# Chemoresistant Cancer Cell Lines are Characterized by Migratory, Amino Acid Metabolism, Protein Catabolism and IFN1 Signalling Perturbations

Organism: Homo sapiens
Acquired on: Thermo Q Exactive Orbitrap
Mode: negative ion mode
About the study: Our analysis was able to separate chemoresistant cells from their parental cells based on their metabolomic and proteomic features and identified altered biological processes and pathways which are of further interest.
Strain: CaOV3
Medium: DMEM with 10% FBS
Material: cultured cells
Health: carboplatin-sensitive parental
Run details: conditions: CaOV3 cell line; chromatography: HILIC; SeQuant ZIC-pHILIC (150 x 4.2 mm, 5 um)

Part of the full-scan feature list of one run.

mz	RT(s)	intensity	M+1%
679.951	833	1.3e6	-
1081.826	833	1.2e6	-
763.934	833	1.1e6	-
436.498	833	1.1e6	-
1059.844	833	1.0e6	-
507.437	833	8.4e5	-
562.035	833	8.4e5	-
549.428	833	8.3e5	-
573.462	833	7.5e5	-
426.898	833	7.2e5	-
644.401	833	6.5e5	-
697.382	833	6.1e5	-
551.481	833	5.9e5	-
446.041	833	4.9e6	17
552.006	833	3.6e6	18
614.006	833	2.1e6	-
869.897	833	8.1e5	-
490.006	833	7.5e5	-
785.914	833	6.2e5	-
675.402	833	5.7e5	-
189.942	834	3.0e6	-
96.988	834	1.5e6	-
847.915	834	1.1e6	-
562.470	834	6.9e5	-
498.964	835	6.2e5	-
414.981	836	1.2e6	-
379.888	836	1.1e6	-
626.444	836	8.0e5	-
102.990	836	7.5e5	-
274.800	836	7.2e5	-
194.868	837	4.9e6	-
330.999	837	1.4e6	-
146.979	837	9.0e5	-
917.724	837	6.4e5	-
203.053	838	4.0e6	-
309.017	838	2.1e6	-
313.917	838	1.5e6	-
393.000	838	8.8e5	-
454.974	838	7.0e5	-
294.937	838	6.3e5	-
568.831	839	5.1e6	-
809.787	839	8.7e5	-
380.890	839	6.0e5	-
401.369	840	4.2e6	-
621.814	840	2.6e6	-
601.804	840	2.2e6	-
652.812	840	1.9e6	-
485.853	840	1.6e6	-
316.114	840	1.1e6	-
769.770	840	9.5e5	-
727.777	840	9.5e5	-
686.278	840	8.7e5	-
243.046	841	2.6e6	-
716.787	841	1.7e6	-
357.907	841	7.9e5	-
379.387	841	7.6e5	-
738.758	842	3.1e6	-
94.980	842	1.7e6	-
641.823	842	1.7e6	-
296.906	842	1.6e6	-
683.438	842	1.4e6	-
719.261	842	9.4e5	93
756.805	842	6.1e5	-
315.401	842	5.9e5	-
165.040	843	4.9e6	-
654.787	843	3.6e6	-
599.832	843	1.9e6	-
131.035	843	1.7e6	-
826.728	843	1.3e6	-
613.298	843	1.1e6	-
580.317	843	1.1e6	54
714.815	843	1.0e6	-
486.854	843	8.2e5	-
274.926	843	6.1e5	-
569.834	843	5.9e5	-
1014.670	843	4.6e6	-
632.795	843	3.7e6	-
442.862	843	1.9e6	-
813.732	843	1.2e6	-
725.805	843	8.7e5	-
767.415	843	6.8e5	-
862.770	843	6.6e5	-
842.760	843	6.5e5	-
348.887	844	3.4e6	-
515.849	844	3.1e6	-
610.822	844	2.5e6	-
694.804	844	2.1e6	-
554.927	844	1.5e6	-
705.796	844	1.5e6	44
451.877	844	1.4e6	-
303.909	844	1.3e6	-
585.928	844	1.1e6	-
387.465	844	1.0e6	-
188.922	844	9.6e5	-
105.936	845	4.4e6	-
439.945	845	2.4e6	-
409.886	845	1.4e6	-
543.937	845	1.3e6	-
882.778	845	8.5e5	-
291.057	845	7.9e5	-
845.229	845	7.3e5	-
680.899	845	7.2e5	-
250.939	846	3.6e6	-
375.972	846	3.3e6	25
512.936	846	2.4e6	-
479.023	846	1.9e6	-
749.760	846	1.3e6	-
405.968	846	1.3e6	-
576.910	846	1.2e6	46
614.800	846	1.2e6	-
500.942	846	1.1e6	-
853.749	846	1.1e6	-
713.874	846	9.4e5	-
429.456	846	8.1e5	-
732.093	846	7.9e5	-
691.893	846	7.3e5	-
730.786	846	7.2e5	-
278.797	846	5.7e5	-
314.900	847	5.1e6	-
391.071	847	3.6e6	19
435.060	847	3.3e6	17
470.946	847	3.0e6	-
563.006	847	2.7e6	-
295.405	847	2.5e6	-
413.078	847	2.3e6	-
519.044	847	1.8e6	-
124.001	847	1.8e6	-
897.705	847	1.6e6	-
407.097	847	1.5e6	-
333.982	847	1.4e6	-
495.051	847	1.3e6	-
185.971	847	1.2e6	-
353.977	847	1.1e6	-
565.920	847	1.0e6	-
164.964	847	9.9e5	-
364.981	847	9.4e5	-
534.919	847	9.3e5	-
738.110	847	8.6e5	-
527.339	847	8.1e5	58
708.989	847	6.3e5	-
939.700	847	5.8e5	-
671.883	847	5.8e5	-
417.964	848	3.8e6	-
459.955	848	3.1e6	32
537.832	848	2.6e6	-
683.815	848	1.5e6	-
373.060	848	1.4e6	-
646.988	848	1.3e6	-
542.932	848	1.2e6	-
202.952	848	1.1e6	-
91.639	848	1.1e6	-
661.832	848	9.2e5	-
948.723	848	7.5e5	-
600.335	848	6.7e5	-
209.054	848	6.6e5	-
368.383	849	3.6e6	-
428.954	849	3.2e6	-
613.798	849	2.7e6	-
481.937	849	2.6e6	-
844.723	849	2.5e6	-
107.934	849	2.5e6	-
557.841	849	2.4e6	-
366.108	849	2.2e6	-
389.087	849	2.0e6	-
330.099	849	1.8e6	-
630.832	849	1.6e6	-
448.964	849	1.4e6	-
490.955	849	1.3e6	-
866.714	849	1.2e6	-
833.742	849	1.1e6	-
603.024	849	1.0e6	-
228.908	849	1.0e6	-
596.918	849	1.0e6	-
840.786	849	9.3e5	-
432.369	849	9.0e5	-
660.890	849	8.8e5	-
649.900	849	8.4e5	-
579.033	849	7.9e5	-
436.967	849	6.8e5	-
502.448	849	6.7e5	-
574.937	849	6.7e5	-
638.911	849	6.7e5	-
541.024	850	3.7e6	15
325.903	850	2.6e6	-
501.946	850	2.4e6	-
523.927	850	2.3e6	-
187.072	850	1.7e6	-
100.001	850	1.7e6	-
607.910	850	1.5e6	-
625.007	850	1.5e6	-
390.378	850	1.3e6	-
145.978	850	1.2e6	-
811.760	850	1.1e6	-
437.973	850	1.0e6	-
458.951	850	1.0e6	-
517.033	850	9.5e5	-
777.846	850	8.9e5	-
473.069	850	7.6e5	-
524.428	850	6.3e5	-
669.911	850	6.2e5	-
627.919	850	6.2e5	-
557.052	850	5.7e5	-
453.849	851	3.8e6	-
228.955	851	3.4e6	-
246.942	851	2.4e6	-
877.705	851	1.8e6	-
406.974	851	1.5e6	-
983.670	851	1.4e6	-
492.928	851	1.2e6	-
584.988	851	1.2e6	-
864.727	851	1.1e6	-
820.780	851	1.1e6	-
150.962	851	8.9e5	-
186.972	851	7.7e5	-
418.465	851	7.1e5	-
416.959	851	6.7e5	-
560.816	851	6.5e5	-
145.983	852	5.1e6	-
685.776	852	4.6e6	-
386.963	852	2.8e6	-
791.740	852	2.6e6	-
368.883	852	2.5e6	-
707.769	852	1.4e6	-
666.280	852	1.2e6	62
800.767	852	1.1e6	-
497.034	852	8.5e5	-
789.778	852	8.5e5	-
932.692	852	8.3e5	-
303.765	852	8.0e5	-
1015.673	852	7.6e5	-
668.971	852	7.3e5	-
772.243	852	7.1e5	84
482.439	852	7.0e5	-
909.709	852	6.6e5	-
601.015	852	6.5e5	-
231.036	852	6.5e5	-
134.973	852	6.3e5	-
321.456	852	5.9e5	-
771.741	853	2.5e6	24
190.943	853	1.8e6	-
411.069	853	1.4e6	-
643.796	853	1.4e6	-
273.925	853	1.0e6	-
739.261	853	8.6e5	-
532.946	853	8.4e5	-
337.396	853	7.3e5	-
904.764	853	7.3e5	-
651.876	853	6.6e5	-
633.299	853	6.4e5	-
526.838	853	4.5e6	-
736.796	853	2.5e6	-
230.936	853	2.5e6	-
441.863	853	1.8e6	-
760.751	853	1.5e6	-
535.859	853	1.2e6	-
493.868	853	1.1e6	-
725.805	853	1.0e6	-
548.825	853	1.0e6	-
950.686	853	1.0e6	-
672.823	853	1.0e6	-
454.351	853	7.9e5	-
374.439	853	6.5e5	-
473.859	854	4.0e6	-
1036.652	854	3.1e6	-
420.878	854	2.9e6	-
1098.651	854	2.5e6	-
495.840	854	2.4e6	-
524.868	854	2.2e6	-
663.805	854	2.2e6	-
130.051	854	2.2e6	-
207.953	854	1.3e6	-
864.720	854	1.1e6	-
855.723	854	9.7e5	-
560.316	854	9.4e5	-
394.977	854	8.5e5	-
798.796	854	7.8e5	-
906.731	854	7.0e5	-
388.091	854	5.7e5	-
295.906	855	4.4e6	-
229.935	855	3.9e6	-
205.966	855	3.1e6	-
183.984	855	2.4e6	-
216.830	855	2.1e6	-
312.730	855	2.1e6	-
96.988	855	1.6e6	-
758.770	855	1.2e6	-
178.072	855	1.1e6	-
427.422	855	7.0e5	-
335.899	856	4.0e6	-
127.897	856	3.6e6	-
271.937	856	2.3e6	-
504.857	856	2.2e6	-
314.728	856	1.9e6	-
376.101	856	1.5e6	-
822.751	856	1.2e6	-
208.954	856	8.0e5	-
316.726	856	7.9e5	-
168.973	856	7.7e5	-
431.992	856	7.5e5	-
480.405	856	6.3e5	-
908.706	857	4.6e6	-
747.787	857	1.6e6	-
970.686	857	1.4e6	-
1182.629	857	9.8e5	-
382.419	857	8.9e5	-
314.917	857	8.8e5	-
711.845	857	8.5e5	-
1116.637	857	8.1e5	-
161.976	857	7.9e5	-
1120.635	857	7.1e5	-
282.065	858	5.0e6	16
886.724	858	2.1e6	-
227.793	858	1.8e6	-
616.871	858	1.4e6	-
992.687	858	1.3e6	-
310.733	858	1.2e6	-
864.730	858	9.7e5	-
429.888	858	6.5e5	-
742.845	858	6.4e5	-
448.909	858	6.3e5	-
627.865	859	1.2e6	-
407.906	859	8.8e5	-
700.854	859	8.3e5	-
413.420	859	7.8e5	-
587.826	859	7.7e5	-
294.937	859	7.5e5	-
510.908	860	1.5e6	-
574.881	860	1.5e6	-
406.916	860	1.3e6	-
304.047	860	1.2e6	-
552.899	860	1.1e6	-
396.914	860	1.1e6	-
449.897	860	8.4e5	-
138.860	861	1.9e6	-
531.937	861	1.7e6	-
214.044	861	1.6e6	-
563.890	861	1.4e6	-
418.899	861	1.3e6	-
605.882	861	1.2e6	-
426.926	861	1.2e6	-
659.882	861	1.1e6	-
236.026	861	1.1e6	-
376.866	861	1.1e6	-
509.956	861	9.4e5	-
388.887	861	8.6e5	-
837.812	861	8.3e5	-
689.865	861	8.0e5	-
636.881	861	6.9e5	-
355.917	861	6.0e5	-
469.936	862	2.3e6	-
553.919	862	2.1e6	-
381.983	862	2.0e6	-
693.791	862	1.6e6	-
468.918	862	1.4e6	-
438.907	862	1.2e6	-
365.915	862	7.1e5	-
396.861	862	6.2e5	-
691.812	862	5.8e5	-
152.044	863	5.0e6	-
447.955	863	2.9e6	-
652.783	863	2.8e6	-
341.990	863	2.0e6	-
479.908	863	1.9e6	-
437.917	863	1.8e6	-
521.899	863	1.6e6	-
343.879	863	1.3e6	-
647.872	863	1.2e6	-
425.972	863	1.2e6	-
366.905	863	9.1e5	-
575.899	863	8.6e5	-
468.856	863	7.9e5	-
192.036	863	4.6e6	-
298.001	863	3.7e6	-
363.972	863	2.3e6	-
165.973	863	1.7e6	-
527.949	863	1.6e6	-
403.965	863	1.1e6	-
320.008	863	9.2e5	-
444.955	863	8.7e5	-
622.922	863	8.6e5	-
384.935	863	8.3e5	-
395.925	863	7.8e5	-
143.991	863	6.3e5	-
354.924	864	2.5e6	-
92.928	864	2.1e6	-
569.939	864	1.4e6	-
1004.787	864	1.4e6	-
516.957	864	1.1e6	-
606.990	864	9.0e5	-
460.889	864	7.0e5	-
532.887	864	7.0e5	-
364.925	864	6.0e5	-
653.923	864	5.8e5	-
588.834	865	2.1e6	-
470.870	865	1.9e6	-
580.930	865	1.7e6	-
485.958	865	1.7e6	-
664.912	865	1.4e6	-
188.021	865	1.4e6	-
482.870	865	1.2e6	-
